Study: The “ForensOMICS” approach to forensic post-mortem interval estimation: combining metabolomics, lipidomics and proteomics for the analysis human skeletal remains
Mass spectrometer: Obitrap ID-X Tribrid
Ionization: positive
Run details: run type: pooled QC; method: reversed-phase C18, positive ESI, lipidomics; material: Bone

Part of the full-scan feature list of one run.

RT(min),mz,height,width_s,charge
10.41,983.8056,1.2e6,9,-
10.41,953.7194,8.5e5,10,-
10.41,676.6591,8.4e5,6,1
10.41,760.6445,6.3e5,4,-
10.41,771.0498,6.1e5,8,-
10.41,680.5968,5.8e5,6,1
10.41,1012.8592,5.3e5,3,-
10.41,928.7068,4.3e5,10,1
10.41,977.8495,3.6e5,6,-
10.42,989.8542,5.9e5,7,-
10.42,846.7541,4.2e5,5,-
10.42,968.8408,3.9e5,6,-
10.43,975.8391,7.2e5,19,-
10.43,732.6163,6.1e5,4,-
10.43,875.7510,5.0e5,13,-
10.43,573.4872,3.8e5,12,-
10.43,1003.8646,3.7e5,6,-
10.44,712.6804,8.1e5,4,1
10.44,920.3084,4.2e5,4,-
10.45,879.6099,9.0e5,11,-
10.45,865.5940,5.6e5,4,-
10.45,734.6428,5.2e5,6,1
10.45,905.6952,3.9e5,16,-
10.46,994.8610,2.0e6,12,1
10.46,912.7262,1.8e6,12,-
10.46,671.5754,8.1e5,6,1
10.46,756.5331,7.3e5,7,-
10.46,380.3373,7.1e5,4,-
10.46,844.0838,6.8e5,4,-
10.46,896.7832,6.6e5,11,-
10.46,921.3108,5.8e5,3,1
10.46,822.5729,4.9e5,8,-
10.46,924.1381,4.9e5,5,-
10.46,576.4101,4.7e5,7,-
10.46,832.6340,4.4e5,8,-
10.46,800.5597,4.3e5,7,-
10.46,887.6082,4.0e5,20,-
10.46,954.7208,3.8e5,10,-
10.46,1023.8970,3.7e5,16,-
10.46,642.4782,3.5e5,2,-
10.47,840.7268,1.8e6,5,1
10.47,672.6260,1.4e6,5,1
10.47,872.7699,1.2e6,6,-
10.47,706.6121,7.9e5,5,1
10.47,695.7017,6.5e5,5,-
10.47,592.4191,5.6e5,15,-
10.47,921.8236,5.1e5,5,-
10.47,901.7671,4.5e5,11,-
10.47,814.7118,4.5e5,4,-
10.47,580.4287,4.2e5,7,-
10.47,739.6614,4.2e5,8,-
10.49,868.7565,1.2e6,8,1
10.49,636.6550,4.2e5,5,-
10.50,996.8693,5.9e5,6,-
10.50,602.4424,5.4e5,12,-
10.50,968.1661,3.9e5,2,-
10.50,539.3835,3.8e5,4,-
10.50,629.5015,3.8e5,17,-
10.51,873.7730,7.2e5,9,-
10.51,987.8385,6.4e5,29,-
10.51,1022.8916,5.6e5,13,-
10.52,687.5681,1.4e6,6,1
10.52,898.7869,6.7e5,2,-
10.52,682.6126,1.5e6,7,1
10.52,438.3426,3.6e5,54,-
10.53,712.6495,1.0e6,7,-
10.53,810.7171,9.2e5,6,-
10.53,727.6232,8.8e5,4,1
10.53,765.6779,8.5e5,7,-
10.53,395.3562,5.1e5,3,-
10.53,964.7943,3.8e5,5,-
10.54,867.7457,8.7e5,7,-
10.54,666.6090,3.7e5,5,-
10.55,548.7272,5.4e5,5,-
10.55,578.0781,5.3e5,2,3
10.55,599.5031,5.2e5,8,-
10.55,845.7217,1.2e6,11,1
10.55,1082.3205,1.1e6,4,1
10.55,822.0712,8.7e5,9,-
10.55,791.6936,6.9e5,7,-
10.55,878.6393,6.2e5,15,-
10.55,682.9987,5.8e5,3,-
10.55,811.7200,5.7e5,5,-
10.55,534.0525,5.1e5,7,-
10.55,616.9588,4.3e5,7,-
10.55,1106.3058,4.2e5,2,-
10.55,928.7954,3.7e5,8,-
10.56,948.8207,1.9e6,15,1
10.56,727.0246,5.8e5,5,-
10.56,900.7636,5.4e5,9,-
10.56,1081.3068,5.3e5,5,-
10.56,899.7895,4.7e5,10,-
10.56,929.7953,3.6e5,17,-
10.58,923.6357,5.3e5,12,-
10.58,621.7699,4.0e5,6,-
10.59,922.7533,1.7e6,12,-
10.59,852.7643,3.5e5,3,-
10.60,967.8112,1.0e6,8,-
10.60,948.7169,7.2e5,17,-
10.60,817.7092,3.8e5,12,-
